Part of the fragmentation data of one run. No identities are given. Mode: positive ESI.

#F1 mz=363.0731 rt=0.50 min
mz <- c(136.940, 302.020, 303.051, 346.016, 363.073)
intensity <- c(100, 2, 29, 13, 22)

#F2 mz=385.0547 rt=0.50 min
mz <- c(119.921, 120.965, 136.938, 138.943, 220.990, 264.987, 282.133, 284.969, 287.074, 287.129, 287.149, 294.977, 302.946, 303.052, 303.114, 303.139, 317.108, 317.127, 324.005, 325.032, 325.109, 325.132, 326.105, 340.971, 347.017, 367.333, 367.992, 368.382, 385.055)
intensity <- c(1, 2, 24, 1, 1, 1, 1, 1, 2, 1, 1, 1, 1, 28, 11, 1, 1, 1, 3, 18, 3, 1, 1, 1, 1, 1, 3, 1, 100)

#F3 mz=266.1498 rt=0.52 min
mz <- c(55.056, 71.055, 85.067, 91.058, 93.069, 105.064, 106.076, 107.087, 108.086, 114.063, 115.074, 117.068, 117.091, 119.088, 132.070, 133.063, 133.084, 134.066, 135.076, 136.084, 137.064, 149.026, 150.024, 178.131, 189.107, 203.090, 224.092, 231.090, 231.145, 248.150, 248.204, 249.079, 249.091, 249.113, 249.195, 266.152)
intensity <- c(1, 1, 1, 1, 1, 2, 3, 5, 1, 1, 4, 1, 1, 1, 1, 12, 1, 2, 4, 3, 3, 3, 2, 1, 1, 2, 2, 1, 6, 4, 3, 4, 3, 19, 1, 100)

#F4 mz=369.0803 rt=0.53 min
mz <- c(95.051, 105.071, 112.897, 114.889, 120.964, 133.067, 136.937, 165.958, 233.108, 237.030, 249.122, 253.078, 264.993, 267.123, 278.015, 279.011, 287.040, 287.068, 287.085, 287.123, 287.141, 287.166, 301.072, 301.136, 307.016, 308.969, 308.986, 309.067, 324.943, 325.007, 325.019, 327.147, 337.114, 351.135, 351.170, 369.082)
intensity <- c(1, 7, 3, 2, 2, 1, 2, 2, 1, 5, 1, 1, 2, 2, 3, 13, 3, 5, 2, 3, 3, 5, 1, 11, 1, 3, 3, 3, 2, 5, 3, 3, 3, 2, 1, 100)

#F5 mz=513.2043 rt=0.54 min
mz <- c(99.093, 259.064, 287.078, 287.161, 437.195, 439.202, 451.079, 453.040, 453.165, 453.249, 455.169, 477.196, 511.490, 511.528)
intensity <- c(4, 3, 49, 12, 20, 5, 3, 2, 100, 3, 32, 4, 3, 2)

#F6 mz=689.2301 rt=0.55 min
mz <- c(381.168, 409.162, 410.161, 411.167, 425.136, 437.192, 453.166, 455.179, 689.231)
intensity <- c(2, 11, 3, 3, 100, 13, 15, 3, 15)

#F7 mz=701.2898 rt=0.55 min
mz <- c(437.193, 453.168, 455.173, 581.251, 701.282)
intensity <- c(26, 100, 3, 3, 31)

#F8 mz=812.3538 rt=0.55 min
mz <- c(398.244, 425.137, 426.141, 453.170)
intensity <- c(5, 100, 100, 2)

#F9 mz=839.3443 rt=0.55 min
mz <- c(425.137, 453.168, 839.342)
intensity <- c(52, 100, 11)

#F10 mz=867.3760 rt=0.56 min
mz <- c(451.730, 453.168, 454.059, 454.397, 454.726, 454.885, 455.067, 867.374)
intensity <- c(4, 100, 6, 8, 5, 7, 2, 12)

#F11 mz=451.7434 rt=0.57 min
mz <- c(415.315, 416.294, 416.327, 434.338, 435.156, 435.183)
intensity <- c(16, 49, 33, 67, 100, 33)

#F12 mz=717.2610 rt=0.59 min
mz <- c(437.194, 438.196, 439.201, 453.168, 454.175, 455.166, 717.251)
intensity <- c(14, 12, 13, 100, 3, 3, 8)

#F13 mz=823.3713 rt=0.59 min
mz <- c(409.161, 437.195, 453.169, 823.370)
intensity <- c(27, 100, 2, 34)

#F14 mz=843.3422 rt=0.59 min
mz <- c(415.219, 425.133, 426.140, 427.135, 428.140, 429.120, 429.144, 429.181, 437.197, 453.168, 454.169, 455.168, 455.738, 456.169, 457.175, 617.182, 783.202, 783.288)
intensity <- c(2, 6, 6, 21, 28, 3, 12, 3, 4, 65, 21, 75, 4, 100, 64, 3, 4, 5)

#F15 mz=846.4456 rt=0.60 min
mz <- c(119.085, 135.080, 281.139, 295.118, 397.202, 413.896, 415.212, 432.239, 846.445)
intensity <- c(13, 6, 15, 5, 6, 2, 100, 56, 18)

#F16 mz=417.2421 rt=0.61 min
mz <- c(91.055, 107.085, 117.070, 119.085, 120.088, 121.092, 135.080, 136.084, 137.085, 283.142, 297.123, 399.211)
intensity <- c(2, 3, 2, 100, 67, 17, 8, 5, 2, 3, 2, 2)

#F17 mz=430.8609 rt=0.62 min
mz <- c(69.034, 105.068, 111.046, 119.084, 129.055, 133.064, 151.074, 279.123, 296.185, 297.134, 396.193, 413.190, 414.204, 415.197, 415.215)
intensity <- c(2, 3, 2, 8, 5, 100, 6, 23, 3, 83, 3, 9, 11, 3, 6)

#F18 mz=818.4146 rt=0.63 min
mz <- c(119.085, 135.079, 267.122, 281.138, 387.181, 404.208, 415.212, 432.238, 818.413)
intensity <- c(9, 2, 2, 5, 26, 17, 100, 56, 34)

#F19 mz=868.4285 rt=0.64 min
mz <- c(453.167, 454.171)
intensity <- c(100, 94)

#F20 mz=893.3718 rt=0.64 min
mz <- c(453.169, 454.174, 478.167, 479.164, 893.369)
intensity <- c(98, 8, 5, 100, 45)

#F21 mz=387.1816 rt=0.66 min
mz <- c(105.069, 119.047, 121.064, 129.057, 133.065, 147.064, 175.015, 219.138, 227.044, 231.075, 267.123, 275.066, 281.099, 331.131, 369.196)
intensity <- c(59, 2, 12, 2, 3, 4, 31, 2, 3, 5, 6, 10, 2, 100, 2)

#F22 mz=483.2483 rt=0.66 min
mz <- c(69.047, 117.014, 119.084, 123.079, 135.081, 136.085, 149.064, 184.168, 215.041, 281.134, 331.122, 332.132, 378.094, 388.187, 415.213, 423.217, 434.155, 434.181, 465.184, 466.184, 466.343, 483.249)
intensity <- c(26, 1, 13, 1, 2, 1, 1, 1, 1, 2, 5, 5, 2, 3, 28, 5, 2, 1, 2, 15, 1, 100)

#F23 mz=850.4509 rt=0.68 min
mz <- c(119.085, 120.089, 121.091, 135.079, 136.082, 281.138, 282.142, 283.146, 415.212, 416.216, 417.220, 418.220, 419.225, 432.239, 433.243, 434.246, 435.172, 435.248, 436.168, 436.248, 437.196, 438.199, 453.170, 850.456)
intensity <- c(14, 9, 2, 2, 3, 4, 5, 4, 31, 76, 100, 72, 25, 17, 38, 52, 2, 41, 2, 17, 30, 5, 3, 99)

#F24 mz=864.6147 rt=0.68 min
mz <- c(119.084, 120.092, 133.078, 279.127, 281.130, 281.147, 282.154, 295.115, 297.136, 298.134, 299.130, 415.213, 416.216, 417.220, 431.208, 432.216, 432.238, 433.220, 433.239, 434.245, 437.192, 438.203, 449.225, 449.270, 450.181, 450.231, 450.290, 450.317, 451.138, 451.162, 453.172, 454.169, 454.184, 455.191, 478.179, 804.296)
intensity <- c(15, 3, 4, 3, 3, 7, 6, 5, 19, 10, 8, 100, 61, 51, 17, 18, 55, 11, 38, 38, 12, 7, 17, 9, 5, 9, 5, 4, 4, 7, 49, 6, 2, 8, 3, 3)

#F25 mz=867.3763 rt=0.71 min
mz <- c(451.730, 453.167, 454.059, 454.252, 454.396, 454.725, 454.884, 867.373)
intensity <- c(4, 100, 4, 2, 6, 3, 6, 13)

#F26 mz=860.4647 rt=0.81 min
mz <- c(119.085, 133.100, 281.137, 295.151, 415.213, 429.228, 432.238, 446.253)
intensity <- c(4, 3, 3, 2, 23, 100, 10, 72)

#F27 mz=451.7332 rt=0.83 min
mz <- c(59.062, 83.048, 117.014, 119.085, 135.086, 147.117, 175.011, 182.994, 191.108, 239.156, 255.211, 275.076, 331.112, 331.134, 332.127, 339.056, 370.190, 377.080, 378.085, 381.300, 388.212, 395.098, 396.097, 416.313, 416.353, 433.159, 433.330, 434.146, 434.166, 434.340, 435.189)
intensity <- c(10, 7, 9, 15, 9, 10, 24, 11, 8, 13, 4, 23, 8, 73, 63, 42, 10, 16, 11, 11, 16, 68, 38, 22, 28, 100, 11, 11, 40, 6, 40)

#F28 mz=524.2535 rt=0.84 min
mz <- c(331.131, 377.091, 387.196, 395.102, 433.156, 451.165, 507.231, 524.257)
intensity <- c(10, 4, 8, 17, 7, 100, 8, 25)

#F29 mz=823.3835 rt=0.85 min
mz <- c(407.182, 408.186, 409.171, 437.194, 438.199, 439.203, 453.169, 454.173, 455.169, 823.379)
intensity <- c(4, 4, 36, 100, 8, 5, 13, 8, 15, 75)

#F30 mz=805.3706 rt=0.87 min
mz <- c(391.175, 437.196, 805.372)
intensity <- c(11, 100, 39)

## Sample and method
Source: Mus musculus
Run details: treatment: high-fat diet plus streptozotocin, diet reversed to control; strain: C57BL/6; material: plasma; time: 24 weeks of age
Data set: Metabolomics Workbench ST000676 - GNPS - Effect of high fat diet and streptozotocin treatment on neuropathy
